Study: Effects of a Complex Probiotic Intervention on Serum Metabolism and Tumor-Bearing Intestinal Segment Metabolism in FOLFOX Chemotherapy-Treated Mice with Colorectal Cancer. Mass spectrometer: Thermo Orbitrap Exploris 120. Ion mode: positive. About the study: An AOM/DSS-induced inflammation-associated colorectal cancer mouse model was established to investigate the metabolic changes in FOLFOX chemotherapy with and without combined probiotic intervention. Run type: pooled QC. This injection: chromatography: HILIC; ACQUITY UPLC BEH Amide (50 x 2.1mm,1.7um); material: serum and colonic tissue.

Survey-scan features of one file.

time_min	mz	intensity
3.65	434.189	2.2e6
3.65	329.218	1.3e6
3.65	213.123	1.2e6
3.65	116.070	1.1e6
3.65	442.277	9.2e5
3.65	184.980	6.4e5
3.65	91.050	5.2e5
3.65	228.001	4.8e5
3.65	156.077	4.5e5
3.65	173.092	3.5e5
3.65	152.070	3.1e5
3.65	140.118	2.4e5
3.66	100.076	3.4e6
3.66	146.165	3.2e6
3.66	184.133	5.3e5
3.66	357.225	4.1e5
3.67	622.171	2.7e6
3.67	362.095	2.2e6
3.67	446.159	1.5e6
3.68	161.130	3.0e6
3.68	408.642	1.1e6
3.69	654.749	3.5e6
3.69	708.234	2.7e6
3.69	545.181	2.4e6
3.69	71.073	1.4e6
3.69	124.998	1.4e6
3.69	98.986	1.3e6
3.69	86.096	1.2e6
3.69	98.983	1.1e6
3.69	71.074	8.3e5
3.69	86.098	7.9e5
3.69	166.064	7.6e5
3.69	579.184	6.7e5
3.69	621.178	6.3e5
3.70	283.111	3.5e6
3.70	530.188	3.2e6
3.70	780.281	3.2e6
3.70	522.203	2.5e6
3.70	619.193	1.7e6
3.70	261.605	1.2e6
3.70	262.604	9.4e5
3.71	298.063	3.3e6
3.71	404.131	3.3e6
3.71	386.120	2.4e6
3.71	384.066	2.1e6
3.71	266.076	1.8e6
3.71	627.173	1.3e6
3.71	189.123	1.3e6
3.71	244.094	1.3e6
3.71	432.222	1.2e6
3.71	225.100	1.2e6
3.71	240.100	1.2e6
3.71	176.092	1.2e6
3.71	227.081	8.6e5
3.72	274.188	2.9e6
3.72	264.040	2.5e6
3.72	286.150	1.4e6
3.72	225.207	1.3e6
3.72	449.127	1.2e6
3.72	282.050	9.5e5
3.72	344.073	4.6e5
3.73	198.052	3.2e6
3.73	159.076	2.2e6
3.73	473.166	1.9e6
3.73	480.155	1.2e6
3.73	385.129	7.2e5
3.73	167.010	5.5e5
3.73	229.058	5.2e5
3.73	119.089	2.4e5
3.75	254.019	3.1e6
3.75	195.003	2.6e6
3.75	89.055	2.3e6
3.75	153.071	2.1e6
3.75	497.064	1.8e6
3.75	375.198	1.8e6
3.75	712.120	1.8e6
3.75	107.065	1.4e6
3.75	318.166	1.2e6
3.75	635.326	1.0e6
3.75	334.663	7.8e5
3.75	734.102	6.3e5
3.75	666.101	4.8e5
3.75	357.249	4.5e5
3.75	190.107	4.3e5
3.75	491.057	4.1e5
3.75	388.255	3.8e5
3.75	703.574	3.8e5
3.75	336.705	3.6e5
3.75	176.992	3.3e5
3.75	153.077	3.3e5
3.76	578.305	2.6e6
3.76	290.160	2.1e6
3.76	429.062	1.5e6
3.76	317.218	8.3e5
3.76	375.260	7.4e5
3.76	549.281	7.3e5
3.76	435.076	6.1e5
3.76	442.278	5.8e5
3.76	365.105	5.7e5
3.76	302.208	4.4e5
3.76	269.161	2.3e5
3.77	192.024	3.5e6
3.77	198.085	2.4e6
3.77	198.038	1.7e6
3.77	361.059	1.3e6
3.77	213.098	1.2e6
3.77	367.073	9.1e5
3.77	214.059	8.9e5
3.77	215.139	8.0e5
3.77	284.135	7.0e5
3.77	383.041	6.8e5
3.77	329.219	6.4e5
3.77	270.119	6.4e5
3.77	227.114	6.4e5
3.77	219.134	6.0e5
3.77	371.241	5.9e5
3.77	242.115	5.8e5
3.77	289.187	5.6e5
3.77	207.998	5.6e5
3.77	255.098	5.0e5
3.77	345.213	4.6e5
3.77	360.224	4.2e5
3.77	451.044	4.2e5
3.77	402.246	4.2e5
3.77	444.282	4.1e5
3.77	345.225	3.2e5
3.77	373.219	3.1e5
3.77	218.150	3.0e5
3.77	189.179	2.7e5
3.77	169.058	2.6e5
3.77	255.145	2.5e5
3.77	253.129	2.3e5
3.77	197.032	2.2e5
3.77	281.107	2.2e5
3.77	437.126	2.2e5
3.77	480.257	2.1e5
3.78	170.092	1.7e6
3.78	284.161	1.4e6
3.78	214.006	7.8e5
3.78	372.142	5.9e5
3.78	181.085	5.5e5
3.78	157.061	5.4e5
3.78	221.642	4.2e5
3.78	234.123	3.7e5
3.78	191.040	3.3e5
3.78	446.237	3.2e5
3.78	229.154	3.1e5
3.78	229.980	2.8e5
3.78	355.040	2.7e5
3.78	446.272	2.5e5
3.79	203.139	7.8e5
3.79	201.087	7.6e5
3.79	249.108	7.4e5
3.79	346.172	7.1e5
3.79	347.044	7.0e5
3.79	95.060	6.2e5
3.79	415.047	3.9e5
3.79	333.059	3.8e5
3.79	447.725	3.5e5
3.79	177.025	3.3e5
3.79	186.124	3.3e5
3.79	404.225	2.5e5
3.79	303.141	2.2e5
3.80	168.077	7.9e5
3.80	288.130	6.2e5
3.80	104.071	5.9e5
3.80	126.102	4.8e5
3.80	88.112	4.4e5
3.80	369.026	4.1e5
3.80	129.066	3.4e5
3.80	288.229	3.0e5
3.80	353.058	3.0e5
3.80	328.161	2.9e5
3.80	130.097	2.6e5
3.80	231.134	2.2e5
3.81	178.009	2.9e6
3.81	357.008	2.1e6
3.81	376.993	1.3e6
3.81	132.102	1.3e6
3.81	359.007	1.3e6
3.81	602.308	5.8e5
3.81	176.066	4.0e5
3.81	245.124	3.4e5
3.81	336.165	2.7e5
3.81	369.214	2.2e5
3.82	174.087	1.8e6
3.82	314.171	1.3e6
3.82	333.028	8.1e5
3.82	193.983	5.6e5
3.82	88.039	4.9e5
3.82	231.098	4.4e5
3.82	252.073	3.9e5
3.82	257.125	3.7e5
3.82	350.016	3.6e5
3.82	116.034	2.7e5
3.82	349.002	2.6e5
3.82	333.214	2.5e5
3.84	283.165	2.3e6
3.84	91.050	1.1e6
3.84	199.991	8.3e5
3.84	740.878	6.6e5
3.84	271.165	6.1e5
3.84	357.213	5.3e5
3.84	387.140	3.1e5
3.84	178.993	3.0e5
3.84	416.226	2.8e5
3.84	370.984	2.4e5
3.85	162.076	1.4e6
3.85	89.107	1.1e6
3.85	324.097	9.0e5
3.85	175.108	6.0e5
3.85	140.002	4.4e5
3.85	107.967	3.9e5
3.85	299.160	3.8e5
3.85	417.271	3.6e5
3.85	218.125	3.2e5
3.85	84.081	3.1e5
3.85	215.965	3.1e5
3.85	130.086	2.3e5
3.85	414.271	2.3e5
3.85	297.968	2.2e5
3.86	331.209	2.8e6
3.86	83.060	2.5e6
3.86	146.165	2.1e6
3.86	72.081	1.7e6
3.86	280.035	1.7e6
3.86	220.118	1.6e6
3.86	258.144	9.8e5
3.86	430.205	9.2e5
3.86	303.130	9.0e5
3.86	156.102	8.3e5
3.86	286.043	7.2e5
3.86	487.263	6.5e5
3.86	320.056	5.4e5
3.86	389.215	5.3e5
3.86	104.992	2.8e5
3.86	352.055	2.7e5
3.86	106.086	2.4e5
3.86	291.076	2.4e5
3.87	219.097	2.9e6
3.87	276.156	2.1e6
3.87	287.171	2.0e6
3.87	266.123	1.0e6
3.87	270.145	8.8e5
3.87	402.209	8.7e5
3.87	401.215	8.4e5
3.87	129.102	5.7e5
3.87	417.246	4.6e5
3.87	172.072	4.1e5
3.87	589.356	4.0e5
3.87	235.129	3.6e5
3.87	295.165	3.5e5
3.87	241.080	3.2e5
3.87	148.097	2.7e5
3.87	347.192	2.6e5
3.87	288.106	2.3e5
3.87	102.128	2.2e5
3.88	348.070	2.7e6
3.88	330.073	7.6e5
3.88	413.203	4.6e5
3.88	370.052	3.7e5
3.88	349.018	3.7e5
3.88	128.953	3.1e5
3.88	392.034	2.8e5
3.88	496.324	2.6e5
3.88	144.927	2.4e5
3.89	200.032	1.7e6
3.89	272.172	1.5e6
3.89	222.014	9.6e5
3.89	243.996	9.0e5
3.89	213.027	7.1e5
3.89	278.076	3.2e5
3.89	257.075	2.8e5
3.89	272.161	2.7e5
3.89	192.098	2.2e5
3.90	235.092	1.5e6
3.90	165.051	7.2e5
3.90	436.243	4.0e5
3.90	375.187	3.6e5
3.91	304.017	2.4e6
3.91	74.096	1.1e6
3.91	217.082	1.1e6
3.91	316.150	8.7e5
3.91	122.081	8.6e5
3.91	298.101	7.4e5
3.91	157.083	7.4e5
3.91	325.999	4.5e5
3.91	388.231	3.4e5
3.91	302.146	3.3e5
3.91	403.230	3.3e5
3.91	247.129	2.3e5
3.93	241.129	3.3e6
3.93	243.109	2.0e6
3.93	298.009	1.1e6
3.93	205.118	9.1e5
3.93	319.991	8.8e5
3.93	242.042	7.7e5
3.93	347.204	7.4e5
3.93	203.150	7.0e5
3.93	389.178	6.8e5
3.93	218.077	6.4e5
3.93	519.099	5.1e5
3.93	110.071	5.1e5
3.93	541.081	5.0e5
3.93	284.085	5.0e5
3.93	173.021	4.1e5
3.93	474.267	4.0e5
3.93	181.028	4.0e5
3.93	221.077	3.8e5
3.93	563.063	3.4e5
3.93	334.172	3.0e5
3.93	140.118	2.7e5
3.93	381.213	2.7e5
3.93	120.081	2.5e5
3.93	188.092	2.2e5
3.93	377.216	2.2e5
3.94	249.119	3.0e6
3.94	423.043	2.3e6
3.94	355.092	1.8e6
3.94	290.207	1.5e6
3.94	342.166	1.1e6
3.94	231.109	1.1e6
3.94	314.123	9.7e5
3.94	417.210	9.7e5
3.94	262.103	8.9e5
3.94	391.194	6.3e5
3.94	343.234	5.6e5
3.94	272.124	5.2e5
3.94	228.027	5.1e5
3.94	341.182	4.3e5
3.94	331.111	4.0e5
3.94	309.129	4.0e5
3.94	598.306	3.7e5
3.94	545.286	3.6e5
3.94	163.050	2.3e5
3.95	306.076	3.1e6
3.95	177.033	1.6e6
3.95	345.084	1.5e6
3.95	447.220	1.3e6
3.95	300.155	1.1e6
3.95	286.140	8.1e5
3.95	343.209	8.0e5
3.95	349.100	7.3e5
3.95	323.102	5.4e5
3.95	377.074	5.1e5
3.95	322.070	4.7e5
3.95	361.058	4.4e5
3.95	210.134	3.6e5
3.95	367.066	3.3e5
3.95	317.182	3.0e5
3.95	373.220	3.0e5
3.95	250.009	3.0e5
3.95	191.139	2.4e5
3.96	430.704	2.8e6
3.96	262.176	2.7e6
3.96	116.070	1.9e6
3.96	303.178	1.8e6
3.96	229.118	1.7e6
3.96	303.130	9.5e5
3.96	128.071	8.4e5
3.96	367.198	7.7e5
3.96	247.104	6.1e5
3.96	302.135	6.1e5
3.96	271.104	5.1e5
3.96	411.745	4.2e5
3.96	288.065	3.4e5
3.96	427.205	3.4e5
3.96	411.224	2.9e5
3.96	280.139	2.6e5
3.96	133.097	2.2e5
3.97	274.103	2.9e6
3.97	247.094	1.3e6
3.97	275.135	7.5e5
3.97	136.061	5.8e5
3.97	266.160	5.4e5
3.97	306.129	4.4e5
3.97	245.124	4.3e5
3.97	244.093	4.2e5
3.97	309.014	2.8e5
3.97	288.130	2.8e5
3.97	227.065	2.8e5
3.97	188.055	2.7e5
3.97	180.894	2.7e5
3.97	272.088	2.7e5
3.97	703.575	2.6e5
3.97	369.035	2.6e5
4.00	248.022	2.6e6
4.00	363.016	1.6e6
4.00	133.028	1.6e6
4.00	593.004	1.5e6
4.00	707.998	1.3e6
4.00	478.010	1.2e6
4.00	230.995	8.5e5
4.02	565.139	6.4e5
4.02	146.980	6.2e5
4.02	137.983	5.5e5
4.03	204.087	8.0e5
4.03	412.113	3.9e5
4.03	186.076	3.1e5
4.03	608.089	3.0e5
